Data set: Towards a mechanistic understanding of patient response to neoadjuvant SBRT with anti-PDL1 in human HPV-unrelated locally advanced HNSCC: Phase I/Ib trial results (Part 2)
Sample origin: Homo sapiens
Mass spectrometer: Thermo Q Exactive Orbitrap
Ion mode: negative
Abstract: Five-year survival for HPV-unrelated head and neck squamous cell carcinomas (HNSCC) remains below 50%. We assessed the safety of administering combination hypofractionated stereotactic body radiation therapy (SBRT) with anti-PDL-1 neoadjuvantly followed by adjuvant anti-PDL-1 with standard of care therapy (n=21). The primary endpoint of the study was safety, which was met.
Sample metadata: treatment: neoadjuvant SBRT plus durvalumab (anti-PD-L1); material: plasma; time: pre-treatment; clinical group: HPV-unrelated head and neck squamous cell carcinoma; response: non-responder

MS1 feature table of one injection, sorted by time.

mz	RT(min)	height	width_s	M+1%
176.082	1.94	1.0e4	4	-
281.249	1.94	9.6e3	6	-
403.289	1.94	9.3e3	9	-
197.082	1.94	9.1e3	4	-
810.529	1.94	8.8e3	10	-
371.138	1.94	8.7e3	8	-
84.021	1.94	8.6e3	4	-
391.289	1.94	8.6e3	12	-
444.143	1.94	8.3e3	5	-
139.061	1.94	8.2e3	5	-
152.082	1.94	8.0e3	4	-
803.626	1.94	7.6e3	7	-
129.091	1.95	1.3e5	3	6
290.197	1.95	2.4e4	1	-
269.176	1.95	2.2e4	9	-
268.192	1.95	1.6e4	2	-
581.238	1.95	1.5e4	2	-
792.532	1.95	1.4e4	4	-
206.082	1.96	1.3e5	2	-
279.164	1.96	1.1e5	2	-
141.091	1.96	1.0e5	3	-
299.198	1.96	3.7e4	2	-
152.034	1.96	2.5e4	2	-
272.187	1.96	1.8e4	2	-
309.174	1.96	1.1e5	2	-
608.318	1.96	2.1e4	3	-
305.216	1.97	6.0e4	3	-
215.165	1.97	4.5e4	3	-
530.302	1.98	1.0e5	4	27
353.200	1.98	7.1e4	2	-
323.190	1.98	4.5e4	2	-
557.321	1.98	3.0e4	5	-
433.236	1.98	2.6e4	2	-
287.187	1.98	1.9e4	3	-
612.261	1.98	1.8e4	3	40
733.550	1.98	5.7e3	4	-
270.208	1.99	9.5e4	2	18
480.309	1.99	6.3e4	6	26
286.142	1.99	6.2e4	2	-
213.149	1.99	5.9e4	5	12
201.149	1.99	4.9e4	3	-
367.216	1.99	3.2e4	2	-
177.091	1.99	2.8e4	2	-
788.545	1.99	2.7e4	13	-
285.207	1.99	1.9e4	3	-
366.166	1.99	1.4e4	4	-
366.222	1.99	1.2e4	6	-
425.186	1.99	1.0e4	7	-
391.317	1.99	9.3e3	7	-
533.302	1.99	7.7e3	3	-
443.196	1.99	6.5e3	6	-
383.175	1.99	6.5e3	6	-
257.176	2.00	6.8e4	3	14
603.303	2.00	6.1e4	2	-
283.192	2.00	4.8e4	7	15
307.195	2.00	3.5e4	2	-
281.176	2.01	8.4e3	4	-
455.267	2.01	7.4e3	4	-
566.347	2.02	2.2e5	3	28
556.318	2.02	1.7e4	3	-
377.290	2.02	1.1e4	12	-
128.010	2.02	6.8e3	3	-
580.362	2.02	1.0e5	3	28
229.181	2.02	2.3e4	2	-
237.149	2.02	9.0e3	3	-
833.610	2.03	5.7e3	6	-
143.107	2.05	2.1e5	3	7
239.059	2.05	1.8e5	2	-
405.268	2.05	2.2e4	4	-
167.107	2.05	1.8e4	4	-
443.242	2.05	1.3e4	12	-
367.261	2.05	9.6e3	5	-
750.543	2.05	7.4e3	8	-
793.536	2.05	7.3e3	4	-
271.192	2.06	2.1e4	2	-
128.011	2.08	5.2e4	3	-
282.207	2.08	2.9e4	4	-
103.016	2.09	1.7e5	2	-
112.050	2.09	1.3e4	7	-
227.165	2.10	9.8e4	2	-
178.025	2.10	1.4e4	2	-
128.011	2.12	1.2e5	3	-
215.104	2.12	1.7e4	4	-
459.202	2.13	2.1e5	4	31
169.122	2.13	4.6e4	2	-
473.218	2.14	1.2e5	4	28
99.990	2.14	1.1e5	14	-
139.025	2.14	8.5e4	18	-
114.029	2.14	2.6e4	8	-
193.035	2.14	2.5e4	7	-
122.071	2.14	2.3e4	4	-
114.008	2.14	1.1e5	3	-
222.078	2.14	3.3e4	3	-
83.000	2.14	3.2e4	10	-
165.041	2.15	1.9e5	24	-
177.041	2.15	1.8e5	19	-
135.019	2.15	1.7e5	20	-
162.030	2.15	1.6e5	20	-
121.003	2.15	1.3e5	20	-
204.052	2.15	1.2e5	20	-
